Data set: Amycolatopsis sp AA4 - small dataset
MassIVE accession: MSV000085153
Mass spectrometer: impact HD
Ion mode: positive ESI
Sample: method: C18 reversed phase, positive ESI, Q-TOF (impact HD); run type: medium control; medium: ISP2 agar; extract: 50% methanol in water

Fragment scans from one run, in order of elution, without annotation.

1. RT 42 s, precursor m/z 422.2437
strong (>30%): 195.1304 241.1394
medium (5-30%): 84.0505 126.0660 129.0775 187.0882 196.1332 210.0949 228.1069 242.1427 243.1547 246.1183 260.1828 285.1679 302.1946 338.1977 369.1950 386.2201

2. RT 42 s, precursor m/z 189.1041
strong (>30%): 86.0663
medium (5-30%): 84.0508 132.0767
weak (<5%): 87.0705 143.0942

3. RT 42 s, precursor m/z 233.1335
strong (>30%): 74.0283 86.0667 132.0773 187.1261
medium (5-30%): 70.0332 72.0485 84.0153 84.0511 95.0318 101.0431 110.0439 120.0509 129.0781 142.0992 146.0048 149.0835 169.1122 175.0984

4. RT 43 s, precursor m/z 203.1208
strong (>30%): 84.0509 86.0666 132.0775
medium (5-30%): 70.0335 73.9934 87.0681 91.0260 95.0190 96.0171 103.0276 111.0475 119.0233 120.0570 129.0776 130.0415 130.0675 136.0552 160.0530

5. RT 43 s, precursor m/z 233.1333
strong (>30%): 74.0284 86.0663 132.0769
medium (5-30%): 70.0328 72.0485 75.0326 84.0141 84.0511 91.0258 110.0443 129.0782 142.0078 142.0992 149.0841 169.1121 175.0977 187.1239
weak (<5%): 198.0680

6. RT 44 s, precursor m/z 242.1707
strong (>30%): 84.0504 113.0805 141.0784 152.1206 197.1460 225.1429
medium (5-30%): 85.0096 86.0663 96.0523 112.0486 113.0078 114.0151 129.0775 169.0763 170.0840 180.1171 226.1463 242.1704

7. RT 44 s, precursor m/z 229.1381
strong (>30%): 70.0330
medium (5-30%): 71.0355 84.0507 86.0669 110.0446 229.1375
weak (<5%): 113.0818 121.0496 129.0766 130.0598 149.0474 163.0631 183.1293

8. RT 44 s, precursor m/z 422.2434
strong (>30%): 195.1303 241.1390
medium (5-30%): 82.0341 84.0503 126.0663 129.0771 196.1335 210.0943 228.1062 242.1416 243.1549 246.1182 260.1816 285.1661 302.1955 338.1982 369.1927 386.2195

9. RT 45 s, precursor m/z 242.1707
strong (>30%): 84.0507 113.0806 141.0785 152.1205 197.1460 225.1430
medium (5-30%): 85.0094 86.0665 96.0519 112.0490 113.0083 114.0159 129.0771 169.0754 170.0838 180.1187 226.1467 242.1701

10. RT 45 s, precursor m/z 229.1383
strong (>30%): 70.0328
medium (5-30%): 84.0499 85.0088 86.0659 110.0441 113.0812 129.0770 141.0783 229.1380
weak (<5%): 96.0512 121.0498 149.0474 163.0648 167.0578 183.1299

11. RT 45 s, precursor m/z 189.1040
strong (>30%): 86.0663
medium (5-30%): 84.0499 132.0767 143.0916
weak (<5%): 69.0383 70.0324 103.0265 110.0467 120.0550 130.0585 146.0766 156.0557

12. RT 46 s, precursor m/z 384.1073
strong (>30%): 252.0575
medium (5-30%): 136.0377 162.0550 188.0371 192.0320 206.0492 234.0458 253.0612
weak (<5%): 110.0440 129.0771

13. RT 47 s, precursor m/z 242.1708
strong (>30%): 84.0506 112.0490 113.0807 141.0786 152.1207 197.1462 225.1430
medium (5-30%): 85.0103 86.0665 110.0451 113.0076 114.0157 129.0772 169.0764 170.0847 180.1193 226.1452 242.1703

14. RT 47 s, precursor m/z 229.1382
strong (>30%): 70.0333 86.0664 113.0805 141.0782
medium (5-30%): 69.0373 84.0502 85.0090 96.0512 110.0442 113.0082 120.0551 121.0498 129.0773 142.0818 163.0671 169.0755 211.0893 229.1376

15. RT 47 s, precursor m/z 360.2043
strong (>30%): 86.0665 148.0368 185.1451
medium (5-30%): 70.0331 72.0492 84.0147 84.0518 110.0443 112.0600 129.0780 130.0248 130.0633 141.0794 186.1498 213.1411 215.1212 247.1136 261.1295

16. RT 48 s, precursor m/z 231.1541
strong (>30%): 86.0666
medium (5-30%): 69.0380 70.0331 84.0510 129.0773
weak (<5%): 72.0491 87.0698 142.0827

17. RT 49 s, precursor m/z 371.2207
strong (>30%): 84.0504 86.0669 129.0411 129.0772 130.0616 147.0895 197.1097 371.2201
medium (5-30%): 70.0327 84.0145 110.0439 169.1126 187.0888 198.1129 238.0768 260.1822 270.1670
weak (<5%): 127.0614

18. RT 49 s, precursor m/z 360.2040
strong (>30%): 84.0505 86.0667 129.0776 148.0376 185.1461
medium (5-30%): 72.0495 84.0140 87.0700 102.0266 110.0441 130.0250 147.0904 156.0555 175.0973 187.1251 240.1172 247.1137 261.1346

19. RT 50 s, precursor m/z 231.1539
strong (>30%): 86.0666
medium (5-30%): 69.0378 70.0335 84.0504 116.0440
weak (<5%): 72.0493 87.0695 129.0770

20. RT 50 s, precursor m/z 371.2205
strong (>30%): 84.0506 86.0666 129.0411 129.0769 130.0613 147.0899 197.1099 371.2202
medium (5-30%): 70.0330 84.0144 110.0442 130.0260 183.0940 187.0881 198.1121 215.1213 217.1025 260.1814

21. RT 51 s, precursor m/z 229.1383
strong (>30%): 70.0331 86.0665 116.0444
medium (5-30%): 69.0375 84.0506
weak (<5%): 87.0692 110.0448 117.0488 229.1380

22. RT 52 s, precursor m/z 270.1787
strong (>30%): 183.1294 211.1262
medium (5-30%): 86.0665 98.0317 110.0441 136.0373 138.1037 141.0788 166.1014 184.1328 212.1294 270.1786
weak (<5%): 70.0329 84.0510 113.0807 129.0778 253.1517

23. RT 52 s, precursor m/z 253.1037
strong (>30%): 120.0549
medium (5-30%): 84.0508 103.0266 121.0577 129.0770 148.0889 166.0651
weak (<5%): 70.0345 110.0452 144.0575 149.0370 167.0673 175.1000 207.0964

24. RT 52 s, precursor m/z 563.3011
strong (>30%): 86.0664 129.0779 147.0897 225.1068 234.1288 312.1439 321.1659 563.3004
medium (5-30%): 84.0499 110.0445 130.0618 216.1171 235.1314 243.1187 244.1156 322.1721 444.2533 561.2940

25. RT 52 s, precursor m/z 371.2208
strong (>30%): 84.0505 86.0660 129.0775 130.0615 147.0900 197.1098 371.2203
medium (5-30%): 70.0330 84.0140 110.0446 116.0438 129.0412 130.0244 136.0523 156.0567 175.0991 187.0879 192.0677

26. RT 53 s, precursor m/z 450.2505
strong (>30%): 227.1226 330.2028 450.2497
medium (5-30%): 112.0500 173.1184 181.1136 217.1128 232.1016 271.1557 288.1911 295.1647 313.1751 331.2061 337.1654 355.1760 414.2284
weak (<5%): 129.0778 175.0975

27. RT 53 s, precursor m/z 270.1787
strong (>30%): 183.1293 211.1265
medium (5-30%): 98.0314 113.0806 138.1038 141.0783 166.1014 184.1326 212.1291 253.1506 270.1789
weak (<5%): 84.0497 86.0666 110.0355 129.0769 136.0380

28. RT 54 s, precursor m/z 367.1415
strong (>30%): 144.0575 146.0370 156.0577 188.0511 229.0804
medium (5-30%): 110.0439 129.0773 130.0405 132.0562 168.0593 170.0392 172.0409 183.0717 189.0546 218.0487 258.0994 276.1089 332.1017

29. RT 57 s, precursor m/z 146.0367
strong (>30%): 91.0247 117.0314 118.0386 143.0489 144.0560
medium (5-30%): 65.0054 89.0085 90.0166 92.0286 115.0279 116.0310 119.0417 128.0257
weak (<5%): 127.0285 142.0411

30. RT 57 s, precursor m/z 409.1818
strong (>30%): 188.0510
medium (5-30%): 144.0569 146.0366 159.0697 166.0650 183.0931 187.0877 189.0547 205.0793 212.0737 229.1018
weak (<5%): 141.0790

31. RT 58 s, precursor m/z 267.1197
strong (>30%): 120.0545
medium (5-30%): 74.0289 84.0509 103.0267 110.0438 121.0576 129.0769 136.0378 166.0644
weak (<5%): 84.0139 131.0240 146.0368 158.0748 175.1008

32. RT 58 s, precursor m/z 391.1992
strong (>30%): 230.1222 307.1535
medium (5-30%): 84.0505 86.0668 116.0445 129.0773 150.0685 164.0854 198.0945 212.1105 216.1059 231.1260 242.0871 248.1339 309.1690 355.1765 357.1918 373.1902

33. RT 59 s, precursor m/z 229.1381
strong (>30%): 70.0331 86.0665 116.0443
medium (5-30%): 117.0474

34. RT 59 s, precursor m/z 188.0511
strong (>30%): 115.0276 118.0389 143.0493
medium (5-30%): 91.0253 116.0320 117.0325 119.0415 142.0411 144.0564 146.0363 170.0383
weak (<5%): 155.0383

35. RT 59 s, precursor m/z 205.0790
strong (>30%): 118.0389 143.0491 144.0569 146.0368
medium (5-30%): 91.0248 115.0282 117.0316 119.0421 130.0403 132.0560 142.0415 147.0392 159.0699 170.0386 188.0510
weak (<5%): 155.0381

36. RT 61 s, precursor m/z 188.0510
strong (>30%): 115.0270 118.0388 143.0487 146.0367
medium (5-30%): 70.0330 84.0503 91.0252 116.0329 117.0311 119.0410 142.0410 144.0562 147.0415 170.0377
weak (<5%): 86.0675 120.0569 127.0288 155.0378

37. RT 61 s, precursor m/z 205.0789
strong (>30%): 118.0390 132.0561 143.0491 144.0573 146.0366
medium (5-30%): 91.0248 110.0441 115.0272 116.0322 117.0325 119.0429 130.0405 142.0414 159.0691 160.0521 170.0391 188.0511
weak (<5%): 155.0366

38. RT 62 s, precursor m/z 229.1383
strong (>30%): 70.0329 86.0665 116.0442
weak (<5%): 69.0374 117.0472

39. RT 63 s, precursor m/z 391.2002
strong (>30%): 230.1226 307.1535
medium (5-30%): 84.0505 86.0668 116.0441 129.0774 150.0672 164.0849 212.1104 229.1373 231.1252 242.0877 248.1338 308.1576 309.1679 355.1773 356.1793 373.1877

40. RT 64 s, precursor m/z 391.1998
strong (>30%): 230.1224 307.1535
medium (5-30%): 84.0514 86.0660 116.0449 129.0776 164.0857 212.1101 229.1382 231.1254 242.0873 248.1342 309.1692 355.1777 373.1885
weak (<5%): 128.0825 194.0973 308.1557

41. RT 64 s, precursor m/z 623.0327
strong (>30%): 477.9850 540.0035 623.0320
medium (5-30%): 289.9294 331.9442 351.9513 393.9625 413.9701 415.9653 455.9840 457.9790 475.9878 541.0086 558.0137
weak (<5%): 269.9233 353.9482

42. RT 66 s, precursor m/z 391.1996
strong (>30%): 230.1223 307.1537 355.1780
medium (5-30%): 116.0450 129.0773 164.0852 194.0989 212.1114 229.1370 231.1258 242.0868 308.1566 309.1684 373.1873
weak (<5%): 86.0656 128.0816 150.0686 248.1331

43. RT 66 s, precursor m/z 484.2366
strong (>30%): 261.1085 364.1894 484.2347
medium (5-30%): 110.0445 112.0534 128.0808 129.0774 215.0984 217.1121 248.0714 251.1206 305.1436 322.1754 329.1492 337.1589 347.1599 365.1933 448.2108

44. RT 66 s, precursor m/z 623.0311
strong (>30%): 540.0032 623.0314
medium (5-30%): 289.9317 331.9434 351.9519 393.9638 413.9699 415.9674 455.9818 475.9901 477.9850 541.0052 558.0146
weak (<5%): 457.9785 478.9877

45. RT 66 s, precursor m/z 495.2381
strong (>30%): 259.1003
medium (5-30%): 110.0435 221.0888 249.0816 260.1052
weak (<5%): 84.0501 129.0793 156.0544 267.0958 364.1180

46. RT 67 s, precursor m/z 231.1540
strong (>30%): 70.0334 72.0487 86.0666 116.0442
medium (5-30%): 73.0524 84.0507 85.0099 113.0811 132.0780 141.0784
weak (<5%): 69.0370 87.0710 105.0435 117.0471

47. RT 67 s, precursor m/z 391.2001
strong (>30%): 230.1223 307.1527
medium (5-30%): 84.0511 86.0664 129.0771 164.0857 194.0971 210.0948 212.1108 229.1372 231.1266 308.1569 309.1698 355.1765 373.1866
weak (<5%): 170.0611 337.1675 356.1803

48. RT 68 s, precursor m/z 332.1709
strong (>30%): 72.0490 127.0617 152.0480 169.0763 173.0707 187.0886 198.0572 215.0859 233.0969
medium (5-30%): 84.0505 86.0665 110.0454 118.0610 128.0796 129.0759 142.0617 155.0587 188.0983

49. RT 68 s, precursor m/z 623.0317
strong (>30%): 540.0035 623.0323
medium (5-30%): 289.9301 331.9434 351.9519 393.9645 413.9711 415.9665 455.9823 457.9775 475.9889 477.9862 541.0081 558.0146

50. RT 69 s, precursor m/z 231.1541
strong (>30%): 70.0327 72.0489 86.0667 116.0446
medium (5-30%): 84.0499 85.0079 113.0803 132.0765 141.0788
weak (<5%): 73.0526 113.0083 117.0481 120.0552 129.0768

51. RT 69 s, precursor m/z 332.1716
strong (>30%): 72.0487 169.0768 187.0880 233.0965
medium (5-30%): 84.0510 86.0676 88.0102 110.0448 118.0604 127.0624 129.0787 130.0626 142.0628 143.0951 152.0481 173.0730 198.0583 215.0851

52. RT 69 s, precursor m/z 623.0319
strong (>30%): 477.9854 540.0040 623.0314
medium (5-30%): 289.9324 331.9440 351.9511 393.9652 413.9722 415.9637 455.9817 457.9797 475.9904 541.0054 558.0159
weak (<5%): 287.9337 290.9145 353.9450 478.9876

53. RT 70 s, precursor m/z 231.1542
strong (>30%): 72.0486 86.0664 116.0443
medium (5-30%): 70.0332 84.0502 85.0093 113.0076 113.0808 141.0784
weak (<5%): 69.0382 87.0691 96.0540 110.0430 114.0834 117.0460 132.0766 142.0807 211.0896

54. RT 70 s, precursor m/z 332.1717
strong (>30%): 72.0488 152.0485 169.0768 187.0880 198.0572 233.0988
medium (5-30%): 70.0324 84.0515 86.0664 88.0098 110.0442 118.0602 127.0621 129.0775 142.0625 143.0944 173.0725 215.0849

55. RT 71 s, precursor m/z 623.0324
strong (>30%): 540.0034 623.0317
medium (5-30%): 289.9279 331.9426 351.9510 393.9619 413.9704 415.9658 455.9816 457.9783 475.9900 477.9866 478.9908 541.0028 558.0145
weak (<5%): 353.9482 395.9575

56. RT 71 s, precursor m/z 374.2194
strong (>30%): 86.0661 199.1633
medium (5-30%): 70.0323 72.0494 84.0508 110.0428 129.0766 130.0282 130.0627 143.0944 148.0372 187.0874 200.1668 203.0876 217.0920 227.1603 230.1257 261.1305

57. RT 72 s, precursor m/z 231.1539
strong (>30%): 70.0327 72.0487 85.0093 86.0661 113.0813 116.0441 141.0790
medium (5-30%): 69.0376 84.0506 96.0524 113.0086 114.0833 124.0517 130.0394 132.0775 142.0816 211.0892
weak (<5%): 87.0670

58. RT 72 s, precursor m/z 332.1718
strong (>30%): 72.0490 118.0598 169.0760 187.0878 198.0574 233.0963
medium (5-30%): 84.0509 86.0671 110.0437 120.0549 127.0597 141.0795 142.0624 152.0479 173.0726 175.0972 188.0890 215.0850

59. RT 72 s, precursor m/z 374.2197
strong (>30%): 86.0667 199.1616
medium (5-30%): 70.0330 72.0487 84.0518 87.0723 110.0445 120.0551 129.0766 130.0637 136.0526 143.0943 147.0888 148.0370 217.0920 227.1610 230.1230 261.1310

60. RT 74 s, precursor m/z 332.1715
strong (>30%): 72.0490 187.0886 233.0962
medium (5-30%): 70.0338 84.0499 86.0663 88.0110 118.0586 127.0623 128.0807 129.0771 142.0614 152.0465 169.0756 173.0723 188.0880 198.0576 215.0843

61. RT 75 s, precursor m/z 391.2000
strong (>30%): 230.1229 307.1529
medium (5-30%): 116.0431 150.0691 164.0851 182.0981 198.0952 210.0926 212.1108 216.1065 231.1252 248.1339 308.1599 309.1707 339.1820 355.1765 357.1930 373.1880

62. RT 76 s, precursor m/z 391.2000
strong (>30%): 216.1058 230.1214 307.1536 309.1681 355.1753
medium (5-30%): 84.0503 116.0441 150.0690 164.0848 198.0955 210.0953 212.1096 229.1368 231.1252 248.1344 339.1792 357.1909 373.1857

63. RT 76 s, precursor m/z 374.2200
strong (>30%): 86.0666 199.1619
medium (5-30%): 70.0321 84.0508 110.0429 112.0577 120.0522 129.0754 136.0501 148.0390 169.0770 171.0909 195.0864 200.1662 213.1076 227.1580 232.1087 261.1301

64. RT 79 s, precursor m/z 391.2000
strong (>30%): 216.1059 230.1218 307.1543 309.1692 355.1772
medium (5-30%): 86.0668 116.0438 150.0691 164.0853 182.1023 212.1118 229.1375 231.1257 248.1346 258.1164 308.1551 357.1913 373.1912

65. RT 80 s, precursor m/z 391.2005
strong (>30%): 216.1065 230.1223 307.1529
medium (5-30%): 70.0309 116.0438 150.0693 164.0888 194.0985 198.0925 210.0939 212.1110 229.1404 231.1255 309.1695 339.1812 355.1778 357.1934 373.1870

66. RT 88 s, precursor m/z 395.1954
strong (>30%): 116.0452 128.0817 132.0761 216.1057 309.1710
medium (5-30%): 74.0291 86.0658 129.0800 150.0678 164.0845 187.1214 198.0925 210.0943 212.1087 230.1231 233.1349 275.1489 357.1915

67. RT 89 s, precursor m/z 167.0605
strong (>30%): 84.9296 103.0259 108.0410 120.0548 121.0496 122.0581
medium (5-30%): 70.0327 77.0076 80.0189 93.0163 94.0251 102.9405 107.0342 123.0585 149.0475 167.0589
weak (<5%): 91.0250

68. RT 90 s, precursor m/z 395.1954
strong (>30%): 86.0665 116.0440 128.0826 132.0768 150.0676 216.1048 275.1445 309.1673
medium (5-30%): 98.0329 136.0487 187.1233 198.0925 211.1273 215.1198 230.1223 231.1225 233.1333 311.1466

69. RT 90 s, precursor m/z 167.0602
strong (>30%): 108.0398 121.0498 122.0576
medium (5-30%): 70.0354 84.9295 103.0264 107.0339 120.0545 149.0477 167.0608
weak (<5%): 94.0348 125.0468

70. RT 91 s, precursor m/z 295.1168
strong (>30%): 120.0547
medium (5-30%): 84.0145 86.0656 91.0243 103.0254 121.0578 131.0247 136.0517 166.0647 186.0713 232.0813
weak (<5%): 84.0514 119.0241 129.0761 130.0377

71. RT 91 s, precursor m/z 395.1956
strong (>30%): 86.0661 116.0447 128.0816 129.0770 132.0770 150.0685 187.1252 211.1273 216.1066 230.1229 233.1330 257.1341 275.1478 309.1669
medium (5-30%): 74.0286 84.0516 198.0931 216.0691

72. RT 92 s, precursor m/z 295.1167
strong (>30%): 120.0547 136.0517
medium (5-30%): 84.0148 91.0241 121.0568 130.0256 131.0239 166.0654 186.0725 232.0819
weak (<5%): 84.0502 103.0265 119.0233 137.0545 189.0511 278.0905

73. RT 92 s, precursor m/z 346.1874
strong (>30%): 72.0484 86.0666 102.0267 118.0602 183.0931 201.1060 229.1018
medium (5-30%): 84.0147 84.0521 88.0097 110.0449 112.0137 112.0643 120.0543 129.0765 155.0954 187.0853 230.1053

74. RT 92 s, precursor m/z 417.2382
strong (>30%): 304.1500 417.2368
medium (5-30%): 102.0250 112.0138 112.0608 115.0598 116.0441 129.0781 130.0264 158.0713 175.0982 203.0844 211.0908 215.1213 271.1615 286.1386 297.1306 305.1526
